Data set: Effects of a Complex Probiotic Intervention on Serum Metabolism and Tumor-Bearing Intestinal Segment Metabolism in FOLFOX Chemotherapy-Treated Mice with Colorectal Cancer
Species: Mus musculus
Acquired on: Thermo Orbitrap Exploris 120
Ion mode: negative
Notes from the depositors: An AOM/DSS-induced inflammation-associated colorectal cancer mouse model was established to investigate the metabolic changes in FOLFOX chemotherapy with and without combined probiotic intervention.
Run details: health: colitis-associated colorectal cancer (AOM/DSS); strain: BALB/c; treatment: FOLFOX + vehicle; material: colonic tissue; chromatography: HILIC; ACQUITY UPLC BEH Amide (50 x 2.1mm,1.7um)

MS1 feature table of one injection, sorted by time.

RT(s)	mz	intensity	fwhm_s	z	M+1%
28	409.271	1.6e6	3	1	21
28	156.990	1.4e6	10	-	-
28	101.060	5.2e5	4	-	-
28	365.130	4.7e5	3	-	-
28	154.947	4.5e5	3	-	-
28	210.007	3.8e5	3	-	-
28	174.019	1.6e5	4	-	-
28	129.092	1.3e6	4	-	-
28	147.066	8.6e5	6	-	-
28	83.025	7.5e5	11	-	-
28	313.237	5.8e5	7	-	-
28	143.991	4.8e5	13	-	-
28	179.092	3.2e5	3	-	-
28	159.965	2.7e5	5	-	-
28	273.980	1.9e5	5	-	-
28	136.891	1.3e5	4	-	-
29	395.045	7.3e5	4	-	-
29	599.281	6.9e5	3	1	28
29	268.929	5.2e5	2	-	-
29	201.025	5.0e5	11	-	-
29	270.927	4.6e5	3	-	-
29	178.843	4.1e5	5	-	-
29	208.064	4.0e5	4	-	-
29	217.970	3.9e5	5	-	-
29	180.841	3.9e5	5	-	-
29	625.297	2.9e5	3	-	-
29	244.137	1.9e5	4	-	-
29	235.973	1.7e5	5	-	-
30	257.027	1.6e6	4	-	-
30	135.029	1.6e6	5	-	-
30	210.985	1.5e6	4	-	-
30	591.007	1.1e6	3	1	18
30	644.936	9.6e5	3	-	-
30	273.001	9.3e5	4	-	-
30	666.287	9.3e5	5	1	31
30	309.986	8.2e5	4	-	-
30	840.955	8.1e5	3	-	-
30	239.016	6.2e5	4	-	-
30	251.999	6.0e5	5	-	-
30	194.989	6.0e5	3	-	-
30	948.578	5.6e5	6	-	-
30	214.995	5.5e5	4	-	-
30	856.928	5.3e5	3	-	-
30	198.933	4.6e5	4	-	-
30	946.563	4.4e5	5	1	53
30	254.990	4.3e5	4	-	-
30	673.282	4.0e5	3	-	-
30	226.959	3.9e5	4	-	-
30	937.524	3.8e5	5	-	-
30	271.006	3.7e5	5	-	-
30	216.944	3.6e5	5	-	-
30	181.011	3.6e5	7	-	-
30	608.981	3.6e5	3	-	-
30	385.000	3.5e5	3	-	-
30	956.544	3.0e5	4	-	-
30	913.523	2.7e5	5	-	-
30	515.194	2.5e5	4	-	-
30	498.972	2.5e5	4	-	-
30	438.951	2.4e5	4	-	-
30	1188.605	2.3e5	4	-	-
30	196.985	2.3e5	5	-	-
30	168.954	2.3e5	3	-	-
30	286.934	2.2e5	4	-	-
30	422.978	2.0e5	3	-	-
30	1139.595	1.9e5	3	-	-
30	378.030	1.6e5	5	-	-
30	423.237	9.7e5	4	1	27
30	201.996	7.5e5	5	-	-
30	541.226	4.2e5	5	-	-
30	426.211	4.2e5	4	-	-
30	381.263	2.2e5	13	-	-
30	482.999	2.1e5	3	-	-
30	159.102	2.0e5	5	-	-
30	952.515	2.0e5	3	-	-
30	127.039	1.6e5	3	-	-
31	174.055	1.3e6	3	-	-
31	538.082	9.7e5	3	-	-
31	531.297	5.7e5	6	1	28
31	168.102	5.7e5	4	-	-
31	175.024	4.4e5	3	-	-
31	1160.573	2.2e5	3	-	-
31	425.254	1.7e5	4	-	-
31	127.076	1.7e5	4	-	-
31	563.209	1.7e5	4	-	-
31	922.565	1.6e5	4	-	-
32	149.060	1.6e6	3	-	-
32	147.029	1.4e6	5	-	-
32	151.051	1.2e6	3	-	-
32	106.041	1.1e6	15	-	-
32	207.050	7.9e5	4	-	-
32	185.117	4.4e5	5	-	-
32	949.582	2.7e5	5	-	-
32	445.294	2.7e5	5	-	-
32	315.253	2.5e5	4	-	-
32	114.056	2.0e5	9	-	-
32	97.004	1.5e5	9	-	-
32	187.133	1.0e6	5	-	-
32	211.071	9.8e5	3	-	-
32	496.272	5.0e5	6	-	-
32	111.947	4.9e5	40	-	-
32	363.018	1.6e5	5	-	-
32	203.103	1.4e5	3	-	-
32	215.001	1.3e5	6	-	-
33	442.243	1.2e6	3	1	21
33	248.079	6.6e5	5	-	-
33	226.995	5.3e5	4	-	-
33	939.538	3.3e5	5	-	-
33	175.097	2.3e5	9	-	-
33	137.986	2.0e5	9	-	-
33	440.227	2.0e5	3	-	-
34	379.247	1.7e6	5	1	28
34	918.592	1.6e6	3	1	51
34	944.608	1.5e6	3	-	-
34	904.613	1.4e6	3	-	-
34	962.537	8.3e5	4	-	-
34	996.577	7.4e5	4	1	54
34	982.599	6.7e5	3	1	44
34	1022.593	6.1e5	3	1	58
34	302.062	5.0e5	3	-	-
34	209.031	4.9e5	5	-	-
34	895.578	4.9e5	3	-	-
34	978.568	4.4e5	5	-	-
34	321.103	3.5e5	4	-	-
34	827.553	3.2e5	3	-	-
34	226.082	2.2e5	3	-	-
34	285.206	2.0e5	3	-	-
34	227.128	1.7e5	9	-	-
34	871.575	1.5e6	5	1	53
34	82.946	1.2e6	2	-	-
34	101.024	9.8e5	9	-	-
34	848.578	9.4e5	4	1	56
34	936.522	7.8e5	10	-	-
34	80.279	7.0e5	3	-	-
34	855.584	4.6e5	5	1	41
34	994.562	4.1e5	7	1	68
34	145.086	4.1e5	5	-	-
34	917.582	3.8e5	3	-	-
34	187.097	2.7e5	13	-	-
34	156.066	1.8e5	3	-	-
34	175.072	1.7e5	5	-	-
35	890.588	1.4e6	3	1	58
35	304.077	1.1e6	6	-	-
35	850.594	1.0e6	4	1	50
35	798.540	9.7e5	4	1	46
35	970.561	8.8e5	11	1	51
35	954.567	7.8e5	5	-	-
35	96.512	7.2e5	3	-	-
35	147.011	7.0e5	9	-	-
35	896.636	6.9e5	3	1	60
35	888.573	6.1e5	3	1	70
35	980.582	3.9e5	5	-	-
35	211.046	3.9e5	3	-	-
35	796.523	3.7e5	3	-	-
35	96.624	3.4e5	3	-	-
35	151.039	2.7e5	5	-	-
35	190.017	1.5e5	3	-	-
36	83.058	1.5e6	4	-	-
36	80.391	1.5e6	5	-	-
36	85.837	1.4e6	3	-	-
36	760.525	1.4e6	4	1	61
36	843.547	1.4e6	4	1	58
36	744.494	1.1e6	4	1	71
36	935.536	9.8e5	4	-	-
36	83.281	9.7e5	3	-	-
36	83.394	9.2e5	4	-	-
36	952.553	8.7e5	4	-	-
36	93.398	8.4e5	4	-	-
36	1014.614	8.3e5	3	1	62
36	963.570	7.9e5	5	-	-
36	321.090	7.4e5	6	-	-
36	920.524	7.2e5	5	1	45
36	85.948	6.2e5	3	-	-
36	828.609	6.1e5	5	1	39
36	86.061	5.5e5	4	-	-
36	961.551	5.1e5	4	-	-
36	810.504	5.1e5	4	1	73
36	734.509	5.0e5	4	-	-
36	956.583	4.9e5	3	-	-
36	732.495	4.8e5	5	-	-
36	924.553	4.5e5	5	1	49
36	83.505	4.5e5	5	-	-
36	854.584	4.1e5	5	-	-
36	93.509	4.0e5	3	-	-
36	277.058	3.3e5	3	-	-
36	1126.762	3.3e5	3	1	63
36	785.504	3.0e5	5	-	-
36	341.083	3.0e5	3	-	-
36	85.613	3.0e5	3	-	-
36	834.538	2.9e5	3	-	-
36	132.048	2.9e5	4	-	-
36	96.064	2.4e5	3	-	-
36	80.503	2.4e5	3	-	-
36	213.112	2.0e5	6	-	-
36	165.055	1.6e6	6	1	12
36	720.494	1.5e6	5	1	45
36	911.536	1.2e6	5	-	-
36	1100.747	9.5e5	5	1	68
36	928.552	8.3e5	5	-	-
36	202.090	8.0e5	5	-	-
36	109.040	7.1e5	15	-	-
